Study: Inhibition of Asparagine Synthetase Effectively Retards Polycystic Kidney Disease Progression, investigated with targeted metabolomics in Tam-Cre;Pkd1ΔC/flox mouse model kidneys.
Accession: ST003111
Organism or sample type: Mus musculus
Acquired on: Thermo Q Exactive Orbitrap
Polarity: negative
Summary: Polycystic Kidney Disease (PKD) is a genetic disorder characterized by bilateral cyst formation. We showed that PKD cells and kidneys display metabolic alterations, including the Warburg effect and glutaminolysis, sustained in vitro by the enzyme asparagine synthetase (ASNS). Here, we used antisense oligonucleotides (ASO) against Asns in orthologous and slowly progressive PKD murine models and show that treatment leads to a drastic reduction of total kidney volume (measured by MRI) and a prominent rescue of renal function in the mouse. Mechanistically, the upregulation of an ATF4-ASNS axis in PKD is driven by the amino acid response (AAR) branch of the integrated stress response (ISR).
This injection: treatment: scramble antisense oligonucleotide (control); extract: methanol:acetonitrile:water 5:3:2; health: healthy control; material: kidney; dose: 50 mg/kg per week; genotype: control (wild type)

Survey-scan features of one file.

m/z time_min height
307.205 2.27 6.7e4
99.926 2.27 5.2e5
327.254 2.27 2.6e5
87.009 2.27 2.5e5
295.228 2.27 2.4e5
744.195 2.27 2.3e5
325.079 2.27 1.3e5
368.193 2.27 1.1e5
74.991 2.27 1.1e5
724.988 2.27 1.0e5
91.004 2.27 9.5e4
151.006 2.28 1.3e5
92.022 2.28 8.1e4
377.273 2.28 1.0e5
762.537 2.28 7.9e4
764.523 2.29 2.0e5
724.485 2.29 1.7e5
408.269 2.29 1.5e5
740.524 2.29 1.3e5
820.560 2.29 1.1e5
79.906 2.29 8.9e4
779.590 2.29 8.4e4
168.037 2.29 8.1e4
444.244 2.29 7.8e4
74.991 2.29 7.7e4
725.142 2.29 7.1e4
299.099 2.29 6.5e4
399.275 2.29 1.2e5
127.001 2.29 1.2e5
241.181 2.29 1.0e5
387.294 2.29 8.7e4
876.502 2.29 1.7e5
404.292 2.29 1.3e5
389.288 2.29 1.1e5
481.313 2.29 7.7e4
617.482 2.30 1.6e5
375.273 2.30 1.1e5
466.310 2.30 1.1e5
93.824 2.30 1.1e5
199.061 2.30 8.7e4
739.510 2.30 8.5e4
426.188 2.30 2.5e5
412.172 2.30 2.0e5
831.502 2.30 1.4e5
585.528 2.30 9.9e4
363.185 2.30 8.5e4
902.522 2.31 3.2e5
761.534 2.31 1.8e5
653.358 2.31 1.5e5
876.587 2.31 1.3e5
99.926 2.31 5.9e5
97.328 2.31 1.8e5
157.051 2.31 1.5e5
750.507 2.31 1.0e5
365.226 2.31 9.0e4
452.294 2.31 6.7e4
435.261 2.31 6.6e4
297.153 2.32 7.1e5
132.900 2.32 2.3e5
611.384 2.32 2.2e5
907.533 2.32 1.5e5
474.388 2.32 1.5e5
561.438 2.32 1.5e5
421.299 2.32 1.5e5
91.170 2.32 1.3e5
749.531 2.32 1.3e5
93.824 2.32 1.2e5
719.466 2.32 8.4e4
867.596 2.32 7.4e4
126.936 2.32 6.8e4
85.501 2.32 4.6e5
85.612 2.32 1.9e5
197.155 2.32 1.6e5
368.193 2.32 1.2e5
217.072 2.32 1.2e5
229.108 2.32 1.0e5
877.509 2.32 9.9e4
389.283 2.32 9.4e4
325.257 2.32 7.0e4
160.937 2.33 3.3e5
91.058 2.33 2.9e5
869.428 2.33 1.9e5
129.056 2.34 2.8e5
401.141 2.34 1.2e5
763.948 2.34 1.1e5
539.326 2.34 7.8e4
421.148 2.34 7.7e4
241.217 2.34 6.3e4
515.450 2.34 7.1e5
491.359 2.34 3.0e5
186.158 2.34 2.1e5
313.165 2.34 1.3e5
919.444 2.34 1.2e5
599.508 2.34 1.2e5
386.273 2.34 1.1e5
136.863 2.34 9.2e4
122.976 2.34 8.7e4
308.198 2.34 7.8e4
742.539 2.34 7.7e4
126.965 2.34 7.0e5
565.466 2.34 3.8e5
469.283 2.34 2.1e5
847.540 2.34 1.7e5
247.170 2.34 1.6e5
397.254 2.34 1.3e5
541.375 2.35 2.4e5
285.244 2.35 1.4e5
191.181 2.35 1.1e5
199.007 2.35 8.9e4
277.184 2.35 8.6e4
375.317 2.35 8.2e4
705.443 2.35 2.0e5
426.188 2.35 1.9e5
691.427 2.35 1.9e5
375.281 2.35 1.8e5
452.295 2.35 8.3e4
617.500 2.35 6.0e4
83.025 2.36 4.4e5
470.261 2.36 3.2e5
600.204 2.36 3.1e5
149.010 2.36 1.8e5
425.364 2.36 1.2e5
84.009 2.36 1.0e5
390.276 2.36 8.4e4
229.072 2.36 7.2e4
423.074 2.36 1.7e5
97.328 2.36 1.6e5
217.072 2.36 7.9e4
97.931 2.36 7.9e4
203.087 2.36 6.3e4
223.170 2.37 4.1e5
617.390 2.37 3.1e5
661.417 2.37 1.9e5
603.482 2.37 1.8e5
624.203 2.37 1.6e5
647.401 2.37 1.5e5
389.284 2.37 1.0e5
266.151 2.37 9.7e4
443.242 2.37 5.7e5
311.296 2.37 4.0e5
283.228 2.37 1.3e5
724.988 2.37 8.1e4
573.364 2.38 2.3e5
132.900 2.38 2.1e5
97.947 2.38 1.7e5
100.926 2.38 1.4e5
345.168 2.38 1.2e5
152.002 2.38 1.1e5
285.083 2.38 1.1e5
115.921 2.38 1.0e5
98.059 2.38 8.6e4
342.173 2.38 1.8e5
82.954 2.38 1.1e5
793.535 2.38 8.5e4
257.212 2.38 8.4e4
611.329 2.38 8.1e4
103.040 2.38 7.3e4
552.273 2.38 2.6e5
871.550 2.38 2.4e5
93.021 2.38 1.5e5
738.507 2.38 7.2e4
99.926 2.39 7.4e5
907.534 2.39 4.1e5
344.175 2.39 1.9e5
327.254 2.39 1.8e5
641.591 2.39 1.4e5
761.534 2.39 1.4e5
307.200 2.39 8.9e4
592.322 2.39 8.4e4
199.061 2.39 8.2e4
836.538 2.39 6.4e4
417.304 2.39 6.0e4
168.989 2.39 7.9e4
769.952 2.39 6.0e4
392.309 2.40 4.9e5
342.178 2.40 4.5e5
297.280 2.40 2.7e5
375.309 2.40 2.5e5
878.603 2.40 2.2e5
97.328 2.40 1.9e5
187.061 2.40 1.7e5
311.259 2.40 1.5e5
369.259 2.40 1.2e5
185.082 2.40 1.2e5
413.166 2.40 1.1e5
819.545 2.40 1.0e5
194.049 2.40 1.0e5
327.180 2.40 1.0e5
243.087 2.40 7.3e4
614.563 2.40 7.0e4
101.024 2.40 1.6e5
195.906 2.40 8.2e4
98.939 2.40 7.5e4
91.004 2.40 7.2e4
389.296 2.41 2.5e5
122.976 2.41 1.0e5
627.576 2.41 7.9e4
295.228 2.41 2.5e5
160.937 2.41 2.3e5
158.975 2.41 7.2e4
72.993 2.41 6.9e4
87.009 2.42 3.8e5
315.254 2.42 1.7e5
257.103 2.42 1.2e5
404.292 2.42 1.0e5
498.704 2.42 9.2e4
83.025 2.42 4.3e5
904.528 2.42 1.1e5
217.072 2.42 8.7e4
452.294 2.42 8.1e4
738.508 2.42 7.7e4
375.307 2.43 2.2e5
213.186 2.43 2.1e5
418.344 2.43 2.0e5
383.317 2.43 8.3e4
103.040 2.43 7.5e4
317.124 2.43 6.3e4
389.292 2.43 4.4e5
117.932 2.43 2.7e5
392.284 2.43 2.6e5
117.926 2.43 1.7e5
293.179 2.43 1.5e5
539.326 2.43 1.3e5
241.072 2.43 1.2e5
922.492 2.43 1.1e5
93.824 2.43 1.0e5
443.260 2.43 9.5e4
377.273 2.43 9.5e4
313.078 2.43 8.9e4
249.186 2.43 8.7e4
501.221 2.43 7.9e4
551.363 2.43 7.0e4
159.030 2.43 6.0e4
127.040 2.43 1.1e5
725.494 2.43 9.5e4
341.167 2.43 9.2e4
136.893 2.43 8.8e4
261.985 2.43 8.8e4
245.067 2.43 6.6e4
379.244 2.43 6.2e4
538.377 2.43 6.2e4
673.563 2.44 2.7e5
740.523 2.44 7.0e4
347.171 2.44 1.3e5
868.606 2.44 1.3e5
256.236 2.44 1.1e5
607.443 2.44 1.1e5
215.056 2.44 1.1e5
867.539 2.44 6.5e4
564.344 2.45 2.5e5
361.278 2.45 1.7e5
301.166 2.45 1.6e5
333.220 2.45 1.5e5
725.996 2.45 1.4e5
168.989 2.45 8.9e4
145.051 2.45 1.6e5
627.539 2.45 1.3e5
84.009 2.45 9.1e4
212.999 2.45 9.0e4
847.549 2.46 1.9e5
159.942 2.46 1.7e5
393.296 2.46 9.4e4
447.064 2.46 7.0e5
483.041 2.46 1.4e5
417.304 2.46 8.6e4
455.277 2.46 7.7e4
215.859 2.46 6.1e4
677.550 2.47 8.2e4
763.445 2.47 8.1e4
218.858 2.47 7.8e4
592.866 2.47 7.5e4
429.213 2.47 6.7e5
525.201 2.47 4.3e5
375.309 2.47 2.5e5
597.368 2.47 2.2e5
97.328 2.47 2.1e5
245.103 2.47 2.1e5
234.976 2.47 1.6e5
221.082 2.47 1.3e5
313.165 2.47 1.1e5
864.575 2.47 1.1e5
171.139 2.47 9.3e4
611.329 2.47 8.5e4
443.260 2.47 7.5e4
269.212 2.47 4.1e5
95.280 2.47 3.8e5
745.503 2.47 3.3e5
95.392 2.47 2.1e5
585.528 2.47 2.0e5
793.502 2.47 1.9e5
143.071 2.47 1.5e5
669.298 2.47 1.5e5
877.508 2.47 1.5e5
770.453 2.47 1.3e5
98.171 2.47 1.3e5
819.550 2.47 1.2e5
82.954 2.47 1.0e5
309.174 2.47 9.7e4
846.615 2.47 7.4e4
368.219 2.47 7.1e4
794.530 2.47 6.6e4
255.088 2.48 1.5e5
521.397 2.48 1.4e5
243.087 2.48 1.2e5
273.134 2.48 1.1e5
377.273 2.48 8.9e4
325.257 2.48 7.1e4
66.010 2.48 6.9e4
299.202 2.48 4.2e5
535.402 2.48 1.9e5
344.175 2.48 1.5e5
588.341 2.48 8.2e4
196.028 2.48 8.1e4
663.324 2.48 7.7e4
742.539 2.48 6.9e4
311.296 2.48 6.3e4
885.541 2.49 6.6e5
555.481 2.49 3.7e5
629.497 2.49 2.0e5
404.328 2.49 1.4e5
614.358 2.49 1.1e5
605.407 2.49 8.1e4
122.976 2.49 7.7e4
132.868 2.49 4.1e5
369.301 2.49 1.8e5
65.015 2.49 1.5e5
129.019 2.49 1.4e5
341.270 2.49 1.3e5
171.066 2.49 1.0e5
160.937 2.50 3.3e5
392.317 2.50 2.0e5
199.007 2.50 1.1e5
614.563 2.50 1.0e5
724.486 2.50 7.8e4
369.259 2.50 7.5e4
271.228 2.50 4.7e5
85.725 2.50 2.1e5
850.560 2.50 1.2e5
387.294 2.50 9.7e4
180.034 2.51 3.5e5
229.108 2.51 8.6e4
229.072 2.51 8.1e4
157.087 2.51 6.3e4
528.273 2.51 3.2e5
342.173 2.51 9.0e4
345.168 2.51 6.1e4
543.481 2.52 5.5e5
476.278 2.52 2.6e5
871.443 2.52 1.2e5
194.049 2.52 9.5e4
769.952 2.52 8.0e4
631.513 2.52 2.8e5
126.936 2.52 9.6e4
588.341 2.52 8.4e4
127.040 2.52 8.2e4
78.919 2.52 6.4e5
240.059 2.53 1.2e5
375.314 2.53 9.0e4
145.051 2.53 6.5e4
251.202 2.53 5.1e5
223.028 2.53 2.9e5
375.277 2.53 2.2e5
535.413 2.53 2.0e5
165.041 2.53 1.7e5
581.497 2.53 1.7e5
509.261 2.53 1.2e5
229.108 2.53 7.0e4
926.521 2.53 6.6e4
389.331 2.54 1.6e5
93.824 2.54 1.1e5
878.592 2.54 1.0e5
466.311 2.54 9.3e4
116.962 2.54 8.5e4
551.363 2.54 7.4e4
80.975 2.54 6.5e4
103.040 2.54 6.3e4
343.995 2.54 1.6e5
366.217 2.54 1.3e5
82.954 2.54 1.1e5
419.319 2.54 1.1e5
820.562 2.54 1.0e5
194.049 2.54 9.6e4
585.365 2.54 7.9e4
242.176 2.54 6.6e4
297.244 2.55 5.4e5
97.328 2.55 1.7e5
600.204 2.55 1.6e5
284.268 2.55 1.2e5
627.539 2.55 1.1e5
397.332 2.55 1.1e5
344.174 2.55 9.4e4
717.471 2.55 8.7e4
106.041 2.55 7.0e5
83.025 2.55 6.9e5
543.481 2.55 5.6e5
797.534 2.55 4.3e5
593.373 2.55 3.4e5
687.579 2.55 2.0e5
459.351 2.55 1.2e5
84.009 2.55 1.1e5
